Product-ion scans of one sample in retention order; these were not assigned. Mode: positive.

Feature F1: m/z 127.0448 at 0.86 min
mz,intensity
84.9603,999
102.9718,109
108.0459,134
109.0279,128
120.9778,134

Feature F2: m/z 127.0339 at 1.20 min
mz,intensity
84.9584,999
96.0161,144
102.9697,335
105.0007,122
112.9691,154

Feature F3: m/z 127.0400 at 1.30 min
mz,intensity
81.0332,47
84.9584,397
102.9632,64
109.0276,95
127.0398,999

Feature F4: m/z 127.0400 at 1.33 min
mz,intensity
82.0636,23
84.9605,372
98.9848,20
102.9722,100
109.0310,41
111.9930,35
112.9791,32
115.9422,61
116.9742,25
127.0379,999

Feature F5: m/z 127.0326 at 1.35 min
mz,intensity
84.9599,999
100.0767,252
102.9686,351
124.0236,206

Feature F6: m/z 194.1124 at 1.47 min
mz,intensity
79.0217,327
135.0462,999
162.0371,706
165.0227,327
166.8399,603
168.0372,431
170.9714,655
171.9547,413
184.0392,672
191.9468,586

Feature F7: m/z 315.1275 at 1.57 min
mz,intensity
105.0342,105
149.0598,999
150.0659,105
174.8991,99
197.0533,102
246.0763,96
252.9418,93
265.9281,83
272.9606,147
273.8849,86

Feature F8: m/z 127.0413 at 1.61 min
mz,intensity
84.9582,267
86.0621,74
102.9692,142
110.9762,37
116.9704,33
127.0387,999

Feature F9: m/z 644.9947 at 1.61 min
mz,intensity
304.9570,307
328.1223,307
353.9400,275
377.0386,285
475.2914,373
499.1590,395
523.8021,373
587.0653,307
631.1136,285
645.0040,999

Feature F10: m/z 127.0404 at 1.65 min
mz,intensity
80.0384,47
81.0670,60
84.9590,595
102.9706,129
108.0343,62
127.0389,999

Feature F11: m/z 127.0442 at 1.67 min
mz,intensity
83.0433,227
84.0480,455
84.9590,999
87.9533,96
88.0996,185
102.9612,114
117.0218,191
120.9809,120

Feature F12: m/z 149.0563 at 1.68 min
mz,intensity
78.9982,191
97.0038,77
107.9466,61
119.0217,132
126.9710,74
132.0060,49
132.0665,61
137.1582,111
149.0593,999

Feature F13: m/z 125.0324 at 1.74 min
mz,intensity
78.9817,53
84.9594,999
102.9705,252
120.9802,69

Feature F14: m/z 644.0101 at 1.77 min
mz,intensity
274.0968,84
343.1561,98
460.8540,79
497.9399,115
501.0353,73
530.3554,79
537.5013,73
616.9893,81
636.7750,79
644.0126,999

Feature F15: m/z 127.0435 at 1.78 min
mz,intensity
80.0478,68
84.9586,999
85.9620,97
102.9651,89
117.9321,58
120.9688,94

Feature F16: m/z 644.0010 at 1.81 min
mz,intensity
216.9808,621
441.2899,999
448.0160,621
453.8135,644
486.0448,599
494.1436,733
500.9458,844
516.0815,621
532.8402,755
599.5441,666

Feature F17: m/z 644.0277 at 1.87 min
mz,intensity
236.0112,780
357.4070,828
359.0408,804
472.8759,877
510.8923,682
550.7418,682
556.9623,828
569.5504,707
599.1365,731
641.2222,999

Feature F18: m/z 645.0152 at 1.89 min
mz,intensity
209.9774,999
257.9445,650
324.9473,929
330.9440,929
337.8633,720
339.1911,790
402.7601,697
431.8721,697
525.8960,674
579.8845,744

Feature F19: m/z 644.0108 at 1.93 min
mz,intensity
249.0746,90
318.9480,83
343.8277,114
368.9284,86
413.9599,90
476.0430,114
505.1108,83
530.8494,96
552.8423,90
644.0089,999

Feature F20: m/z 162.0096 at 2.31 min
mz,intensity
84.9598,999
105.0320,374
125.9888,397
138.0271,409
139.9843,899
140.0379,421
143.9976,894
144.9936,374
159.9674,368
162.0078,391

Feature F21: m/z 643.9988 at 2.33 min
mz,intensity
144.0701,888
324.3753,694
497.3624,777
504.0562,638
549.5136,749
553.5536,860
557.1724,777
569.2090,999
580.7580,638
609.3101,694

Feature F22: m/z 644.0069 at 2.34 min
mz,intensity
109.0971,102
385.9329,96
443.9098,160
474.3787,93
502.8264,115
508.3436,99
539.6268,96
564.1981,121
622.0528,99
644.0102,999

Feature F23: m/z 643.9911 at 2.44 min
mz,intensity
248.9609,711
277.1609,999
356.7819,666
394.9301,666
421.6905,711
461.3324,688
474.8287,711
547.9610,688
570.1320,866
622.0314,910

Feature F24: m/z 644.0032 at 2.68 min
mz,intensity
257.9627,114
330.9142,118
476.9893,101
492.4888,101
504.5444,127
504.9784,124
564.5201,118
597.9119,118
614.4519,118
644.0102,999

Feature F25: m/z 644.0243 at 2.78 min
mz,intensity
82.9602,924
279.0876,749
294.9634,650
413.0997,749
446.7088,799
486.1352,999
534.9241,724
546.8526,699
548.9888,799
574.9341,799

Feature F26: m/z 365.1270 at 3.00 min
mz,intensity
80.9476,754
174.1308,999
187.0387,843
271.9513,621
292.9298,710
297.9448,621
314.8588,644
334.8755,666
350.0529,621
363.2147,621

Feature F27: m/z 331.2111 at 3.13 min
mz,intensity
149.0587,479
207.9493,68
233.9043,63
242.0092,77
273.9187,70
284.0445,70
284.8631,90
300.0067,75
329.2008,147
331.2084,999

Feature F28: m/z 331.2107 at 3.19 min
mz,intensity
87.0963,26
120.0910,24
149.0602,106
179.0709,24
232.8545,23
273.0193,32
302.1776,24
325.9421,32
329.1943,104
331.2100,999

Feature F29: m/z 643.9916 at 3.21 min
mz,intensity
123.1177,783
161.0565,837
242.9049,756
381.9272,891
485.8726,783
514.4964,810
538.7666,756
570.4970,837
572.5219,945
594.9976,999

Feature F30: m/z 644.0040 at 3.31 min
mz,intensity
263.9935,673
436.9068,754
474.2747,999
477.2100,611
482.4574,591
516.3237,652
575.8073,693
577.2103,652
629.2619,591
641.3239,632

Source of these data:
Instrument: impact
Run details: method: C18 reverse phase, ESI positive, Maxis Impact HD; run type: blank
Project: Malawi Legume Study
Keywords: Stool, metabolomics
Repository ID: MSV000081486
